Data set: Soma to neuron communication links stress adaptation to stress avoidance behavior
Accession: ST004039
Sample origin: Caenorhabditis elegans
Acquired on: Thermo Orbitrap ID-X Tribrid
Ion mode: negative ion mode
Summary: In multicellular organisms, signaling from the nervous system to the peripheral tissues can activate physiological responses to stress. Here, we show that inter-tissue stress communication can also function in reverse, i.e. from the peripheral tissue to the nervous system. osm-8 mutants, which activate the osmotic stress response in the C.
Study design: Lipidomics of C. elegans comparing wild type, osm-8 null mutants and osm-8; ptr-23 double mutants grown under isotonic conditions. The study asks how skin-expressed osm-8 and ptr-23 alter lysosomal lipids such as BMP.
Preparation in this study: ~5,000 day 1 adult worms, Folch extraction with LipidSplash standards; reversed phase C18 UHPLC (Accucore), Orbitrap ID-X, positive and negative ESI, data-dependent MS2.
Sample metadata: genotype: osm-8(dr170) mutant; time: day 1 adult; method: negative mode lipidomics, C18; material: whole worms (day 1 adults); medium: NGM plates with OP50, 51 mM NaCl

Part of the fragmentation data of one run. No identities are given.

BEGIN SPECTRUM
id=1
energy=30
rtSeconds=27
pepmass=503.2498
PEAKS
388.700, 100.0
213.842, 80.7
308.998, 80.0
208.222, 79.6
END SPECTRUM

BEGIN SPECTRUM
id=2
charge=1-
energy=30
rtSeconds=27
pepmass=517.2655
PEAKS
59.014, 100.0
61.988, 67.1
252.870, 51.1
291.187, 49.5
125.163, 48.7
278.835, 48.3
93.914, 48.2
98.084, 46.0
246.880, 43.8
END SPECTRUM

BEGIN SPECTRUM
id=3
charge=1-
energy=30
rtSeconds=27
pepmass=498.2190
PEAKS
61.988, 100.0
163.622, 25.9
56.032, 24.2
69.295, 19.3
END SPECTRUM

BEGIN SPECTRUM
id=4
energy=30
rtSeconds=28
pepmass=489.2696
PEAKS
59.014, 100.0
58.051, 40.8
71.878, 40.5
317.253, 39.5
137.085, 39.4
END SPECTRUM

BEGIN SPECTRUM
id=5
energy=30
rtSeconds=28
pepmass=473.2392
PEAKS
59.014, 100.0
56.077, 45.7
94.956, 37.2
65.051, 36.6
END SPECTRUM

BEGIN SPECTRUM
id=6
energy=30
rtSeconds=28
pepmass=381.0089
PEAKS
217.002, 100.0
61.988, 32.2
64.942, 22.7
200.100, 15.9
END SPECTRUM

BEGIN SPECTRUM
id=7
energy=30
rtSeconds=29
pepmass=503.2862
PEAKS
59.014, 100.0
64.165, 57.6
150.428, 55.2
276.599, 55.0
157.217, 54.2
180.618, 53.9
105.043, 48.5
END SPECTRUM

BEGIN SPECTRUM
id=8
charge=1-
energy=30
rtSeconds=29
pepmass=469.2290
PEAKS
61.988, 100.0
196.760, 21.7
162.900, 21.3
174.266, 19.3
449.557, 19.3
END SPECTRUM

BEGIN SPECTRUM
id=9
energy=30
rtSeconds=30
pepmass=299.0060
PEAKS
217.003, 100.0
59.014, 25.9
87.009, 17.0
99.045, 10.9
END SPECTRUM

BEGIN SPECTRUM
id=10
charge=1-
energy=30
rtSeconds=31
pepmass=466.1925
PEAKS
61.988, 100.0
212.824, 21.7
156.075, 20.5
231.914, 19.0
END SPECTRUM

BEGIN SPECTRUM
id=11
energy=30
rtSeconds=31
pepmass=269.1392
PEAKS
205.075, 100.0
END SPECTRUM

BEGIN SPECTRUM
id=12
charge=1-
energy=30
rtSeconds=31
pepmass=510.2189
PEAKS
61.988, 100.0
162.955, 21.1
155.087, 19.5
196.226, 19.0
END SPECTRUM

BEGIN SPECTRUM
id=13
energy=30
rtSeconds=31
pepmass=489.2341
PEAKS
59.014, 100.0
97.067, 54.8
449.208, 46.1
179.094, 46.1
242.733, 40.6
END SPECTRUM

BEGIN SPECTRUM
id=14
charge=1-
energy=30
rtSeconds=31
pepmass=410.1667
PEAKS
61.988, 100.0
361.727, 45.2
69.053, 43.0
218.993, 40.4
END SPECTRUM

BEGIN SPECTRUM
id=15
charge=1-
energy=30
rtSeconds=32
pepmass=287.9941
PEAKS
59.014, 100.0
227.973, 13.9
185.963, 8.5
97.043, 7.8
END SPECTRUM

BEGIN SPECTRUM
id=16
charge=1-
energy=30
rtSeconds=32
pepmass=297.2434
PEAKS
297.243, 100.0
67.905, 5.3
END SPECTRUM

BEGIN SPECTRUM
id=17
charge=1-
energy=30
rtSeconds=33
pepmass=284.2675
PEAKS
284.267, 100.0
59.014, 16.6
96.330, 9.8
54.743, 9.1
220.145, 9.0
95.811, 8.3
111.495, 8.3
64.536, 7.9
END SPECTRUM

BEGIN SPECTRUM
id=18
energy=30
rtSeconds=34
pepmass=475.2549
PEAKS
59.014, 100.0
217.003, 68.7
61.988, 58.3
113.061, 48.0
218.849, 31.4
END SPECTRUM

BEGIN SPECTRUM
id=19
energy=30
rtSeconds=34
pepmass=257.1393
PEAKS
257.142, 100.0
153.092, 67.7
87.009, 52.3
63.020, 40.2
137.061, 38.7
63.016, 32.6
END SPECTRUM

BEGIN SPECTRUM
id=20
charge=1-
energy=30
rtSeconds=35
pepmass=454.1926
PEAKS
61.988, 100.0
309.429, 25.3
57.818, 24.6
83.580, 23.6
173.839, 23.6
59.447, 22.4
81.979, 21.6
END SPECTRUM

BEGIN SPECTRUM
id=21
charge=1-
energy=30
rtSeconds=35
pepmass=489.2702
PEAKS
56.052, 100.0
387.721, 90.8
61.989, 90.3
402.232, 88.7
350.164, 85.6
216.793, 83.0
229.968, 80.8
END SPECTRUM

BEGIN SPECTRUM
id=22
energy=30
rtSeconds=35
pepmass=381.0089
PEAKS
217.002, 100.0
61.988, 20.9
304.908, 17.0
344.730, 14.8
END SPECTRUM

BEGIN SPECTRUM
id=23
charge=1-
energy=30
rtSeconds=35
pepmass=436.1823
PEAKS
61.988, 100.0
242.933, 19.3
130.800, 18.6
97.410, 18.2
284.468, 18.2
171.365, 17.3
50.252, 17.3
END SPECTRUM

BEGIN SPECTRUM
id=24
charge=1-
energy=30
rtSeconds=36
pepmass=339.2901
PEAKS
339.293, 100.0
311.450, 17.1
61.575, 16.7
53.265, 15.8
148.129, 14.5
END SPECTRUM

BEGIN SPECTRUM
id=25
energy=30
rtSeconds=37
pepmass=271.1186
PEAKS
271.120, 100.0
59.014, 41.7
END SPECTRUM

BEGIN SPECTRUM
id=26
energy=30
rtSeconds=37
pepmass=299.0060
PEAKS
217.003, 100.0
59.014, 52.6
58.963, 24.0
253.054, 23.2
54.034, 20.5
229.792, 19.4
END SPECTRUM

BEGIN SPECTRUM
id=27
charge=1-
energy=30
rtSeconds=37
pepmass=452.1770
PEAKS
61.988, 100.0
373.650, 36.3
368.850, 36.1
239.615, 31.1
104.767, 31.0
123.744, 30.8
194.267, 30.4
53.137, 28.7
END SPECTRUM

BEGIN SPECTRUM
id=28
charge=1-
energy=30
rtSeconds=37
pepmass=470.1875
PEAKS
61.988, 100.0
81.941, 30.8
230.136, 29.8
449.470, 28.9
END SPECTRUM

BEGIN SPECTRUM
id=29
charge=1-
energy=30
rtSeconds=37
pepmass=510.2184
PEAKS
61.988, 100.0
88.906, 42.6
334.674, 41.8
58.032, 37.9
END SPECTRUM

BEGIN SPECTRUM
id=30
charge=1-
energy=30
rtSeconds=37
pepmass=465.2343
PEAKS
61.988, 100.0
102.256, 33.7
324.547, 33.0
303.291, 31.8
291.632, 29.7
80.471, 29.6
END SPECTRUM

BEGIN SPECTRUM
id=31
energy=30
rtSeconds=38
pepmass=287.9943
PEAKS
59.014, 100.0
111.066, 16.3
217.762, 14.9
END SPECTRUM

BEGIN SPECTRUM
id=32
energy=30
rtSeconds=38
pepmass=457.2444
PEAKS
136.040, 100.0
59.014, 27.7
52.987, 11.8
67.949, 11.1
296.274, 10.3
END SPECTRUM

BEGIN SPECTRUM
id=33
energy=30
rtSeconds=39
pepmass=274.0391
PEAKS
274.039, 100.0
59.014, 7.2
209.008, 3.6
52.002, 3.1
88.051, 3.0
END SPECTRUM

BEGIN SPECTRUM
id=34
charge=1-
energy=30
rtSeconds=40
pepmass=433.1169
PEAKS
59.014, 100.0
284.975, 71.4
61.988, 65.3
END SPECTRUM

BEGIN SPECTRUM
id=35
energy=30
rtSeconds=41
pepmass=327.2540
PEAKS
59.014, 100.0
327.257, 75.4
309.245, 33.5
221.084, 27.1
61.988, 25.3
63.918, 23.1
52.894, 22.5
95.877, 22.4
80.048, 21.2
END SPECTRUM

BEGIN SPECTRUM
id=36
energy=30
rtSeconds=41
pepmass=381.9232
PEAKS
233.907, 100.0
160.842, 70.2
61.988, 44.2
59.014, 11.8
66.955, 9.9
END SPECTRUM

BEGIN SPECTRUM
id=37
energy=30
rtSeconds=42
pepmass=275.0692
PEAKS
59.014, 100.0
217.054, 26.5
END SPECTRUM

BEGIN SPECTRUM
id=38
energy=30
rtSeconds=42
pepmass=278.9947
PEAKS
221.082, 100.0
131.025, 63.9
59.014, 34.1
74.962, 19.9
111.046, 16.2
END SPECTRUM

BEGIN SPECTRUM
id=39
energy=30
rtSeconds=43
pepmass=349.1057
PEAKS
59.014, 100.0
61.988, 95.6
274.168, 43.6
246.223, 40.6
END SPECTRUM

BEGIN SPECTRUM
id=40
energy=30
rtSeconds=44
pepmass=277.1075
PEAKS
59.014, 100.0
277.111, 80.1
205.159, 47.2
97.029, 36.9
121.864, 26.8
116.075, 26.3
END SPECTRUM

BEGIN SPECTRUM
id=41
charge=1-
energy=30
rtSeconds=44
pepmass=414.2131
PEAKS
99.009, 100.0
129.991, 21.7
123.040, 20.8
59.014, 20.7
END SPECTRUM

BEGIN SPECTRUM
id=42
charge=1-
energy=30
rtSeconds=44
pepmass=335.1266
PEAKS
59.014, 100.0
64.396, 43.0
69.103, 41.4
190.228, 38.0
114.261, 37.2
79.665, 36.8
129.700, 33.9
END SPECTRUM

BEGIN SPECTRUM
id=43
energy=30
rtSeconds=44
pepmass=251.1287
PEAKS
251.130, 100.0
END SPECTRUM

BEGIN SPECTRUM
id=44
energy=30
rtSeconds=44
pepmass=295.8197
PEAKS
134.047, 100.0
59.014, 30.1
213.153, 26.3
285.004, 19.8
END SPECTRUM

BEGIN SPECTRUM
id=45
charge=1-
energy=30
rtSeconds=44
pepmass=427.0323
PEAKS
59.014, 100.0
249.731, 45.0
61.988, 42.7
66.032, 41.9
307.021, 40.7
59.955, 38.9
140.815, 38.6
END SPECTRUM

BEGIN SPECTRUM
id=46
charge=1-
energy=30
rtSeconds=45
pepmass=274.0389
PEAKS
274.040, 100.0
59.014, 38.0
76.004, 15.2
END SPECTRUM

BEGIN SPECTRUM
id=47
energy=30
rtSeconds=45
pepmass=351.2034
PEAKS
351.203, 100.0
52.835, 4.7
59.014, 4.3
122.935, 3.6
87.555, 3.4
163.667, 3.3
55.338, 3.2
70.121, 3.1
58.326, 2.9
END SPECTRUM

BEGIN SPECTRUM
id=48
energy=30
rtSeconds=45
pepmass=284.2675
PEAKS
284.267, 100.0
59.014, 79.3
121.031, 12.7
114.042, 9.4
END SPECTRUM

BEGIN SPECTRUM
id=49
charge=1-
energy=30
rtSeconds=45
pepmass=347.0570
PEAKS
59.014, 100.0
51.862, 12.4
55.594, 12.3
71.559, 11.9
89.290, 11.6
117.024, 11.4
94.381, 10.4
116.157, 10.3
END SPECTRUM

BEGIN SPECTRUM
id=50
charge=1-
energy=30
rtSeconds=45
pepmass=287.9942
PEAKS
59.014, 100.0
170.150, 14.2
111.901, 13.7
93.115, 13.6
END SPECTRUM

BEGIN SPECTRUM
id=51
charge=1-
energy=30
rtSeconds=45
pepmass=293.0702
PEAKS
293.071, 100.0
236.107, 17.2
221.155, 16.6
193.160, 14.7
59.014, 12.9
249.186, 12.2
187.037, 9.2
264.803, 7.6
208.075, 7.4
END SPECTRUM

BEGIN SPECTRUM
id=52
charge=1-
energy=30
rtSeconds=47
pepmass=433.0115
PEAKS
284.974, 100.0
351.203, 64.7
433.012, 50.1
59.014, 28.9
221.083, 22.8
416.981, 14.1
269.718, 9.9
148.924, 9.7
END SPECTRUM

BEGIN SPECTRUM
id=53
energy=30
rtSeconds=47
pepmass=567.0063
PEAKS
221.083, 100.0
136.641, 32.5
130.591, 31.6
103.766, 31.4
98.324, 28.9
224.477, 28.8
222.120, 28.1
END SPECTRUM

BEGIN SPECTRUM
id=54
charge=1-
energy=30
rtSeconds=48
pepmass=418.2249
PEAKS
59.014, 100.0
240.488, 36.9
69.754, 34.7
85.345, 29.0
74.841, 28.3
END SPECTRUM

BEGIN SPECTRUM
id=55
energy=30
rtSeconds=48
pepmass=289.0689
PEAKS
59.014, 100.0
221.083, 31.1
220.841, 10.7
83.050, 10.6
END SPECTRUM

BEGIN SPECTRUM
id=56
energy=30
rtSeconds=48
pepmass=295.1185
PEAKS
59.014, 100.0
END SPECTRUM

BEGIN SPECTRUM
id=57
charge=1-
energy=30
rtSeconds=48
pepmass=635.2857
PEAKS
221.082, 100.0
177.093, 15.2
71.050, 9.9
110.113, 6.0
121.030, 5.6
END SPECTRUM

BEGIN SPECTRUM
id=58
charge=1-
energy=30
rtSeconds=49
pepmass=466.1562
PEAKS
221.081, 100.0
222.086, 43.6
61.988, 21.7
71.050, 20.9
178.097, 12.0
262.217, 10.9
86.925, 10.5
77.871, 10.2
END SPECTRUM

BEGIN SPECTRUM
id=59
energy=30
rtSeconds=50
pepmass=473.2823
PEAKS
59.014, 100.0
473.283, 3.1
END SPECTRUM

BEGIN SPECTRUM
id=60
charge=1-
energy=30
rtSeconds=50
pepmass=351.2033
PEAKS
61.420, 100.0
61.608, 92.3
135.676, 90.2
58.530, 87.9
298.331, 85.9
78.167, 78.9
78.518, 72.4
END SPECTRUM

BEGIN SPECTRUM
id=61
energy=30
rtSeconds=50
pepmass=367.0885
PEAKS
367.090, 100.0
59.014, 16.0
128.909, 14.2
168.999, 13.2
124.093, 13.1
67.882, 12.8
118.937, 12.0
END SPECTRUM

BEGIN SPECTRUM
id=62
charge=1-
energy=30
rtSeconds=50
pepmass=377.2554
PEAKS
358.992, 100.0
377.257, 78.4
284.975, 62.9
59.014, 19.2
61.988, 13.4
359.995, 12.8
359.038, 12.3
266.061, 9.2
END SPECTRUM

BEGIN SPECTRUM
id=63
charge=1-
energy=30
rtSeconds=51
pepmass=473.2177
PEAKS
59.014, 100.0
END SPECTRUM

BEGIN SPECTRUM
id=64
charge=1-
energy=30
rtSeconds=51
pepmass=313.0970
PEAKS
143.901, 100.0
59.014, 67.3
79.957, 53.9
313.098, 30.4
87.009, 10.4
145.951, 10.2
65.038, 8.8
END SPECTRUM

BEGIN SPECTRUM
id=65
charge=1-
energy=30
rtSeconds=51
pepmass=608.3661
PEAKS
608.366, 100.0
221.083, 7.2
372.389, 3.4
582.292, 3.2
484.344, 2.8
END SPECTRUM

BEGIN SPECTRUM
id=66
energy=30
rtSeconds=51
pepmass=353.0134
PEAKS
59.014, 100.0
299.026, 80.3
73.030, 47.5
242.831, 46.2
END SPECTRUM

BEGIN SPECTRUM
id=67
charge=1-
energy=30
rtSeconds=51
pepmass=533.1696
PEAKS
221.081, 100.0
322.875, 15.0
288.666, 14.9
330.835, 13.9
131.694, 12.4
245.690, 12.2
END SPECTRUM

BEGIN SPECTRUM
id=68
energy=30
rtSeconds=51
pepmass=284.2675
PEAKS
59.014, 100.0
284.268, 67.4
225.008, 9.5
143.902, 8.4
79.957, 6.8
END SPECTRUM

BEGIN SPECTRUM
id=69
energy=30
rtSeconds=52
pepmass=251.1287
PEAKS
85.485, 100.0
251.127, 99.3
62.725, 89.7
66.879, 88.3
219.052, 88.0
END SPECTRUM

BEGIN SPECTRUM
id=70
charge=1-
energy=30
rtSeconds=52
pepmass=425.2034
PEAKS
425.203, 100.0
112.985, 68.9
59.014, 49.4
125.936, 46.2
241.134, 46.1
335.338, 44.8
61.989, 43.8
86.925, 43.5
END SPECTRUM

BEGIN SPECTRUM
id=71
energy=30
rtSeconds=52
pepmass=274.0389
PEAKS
274.039, 100.0
59.014, 15.6
90.830, 7.6
73.703, 7.6
88.278, 7.0
END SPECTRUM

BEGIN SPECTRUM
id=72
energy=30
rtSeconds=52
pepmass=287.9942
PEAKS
59.014, 100.0
227.974, 12.8
203.975, 11.8
166.995, 5.2
END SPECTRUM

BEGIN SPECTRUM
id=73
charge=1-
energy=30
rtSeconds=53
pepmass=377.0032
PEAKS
358.993, 100.0
284.974, 70.0
59.014, 27.9
61.988, 10.5
END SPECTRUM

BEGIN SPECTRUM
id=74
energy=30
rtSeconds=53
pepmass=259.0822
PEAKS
87.009, 100.0
59.014, 96.1
259.086, 62.0
153.092, 19.8
58.909, 17.8
END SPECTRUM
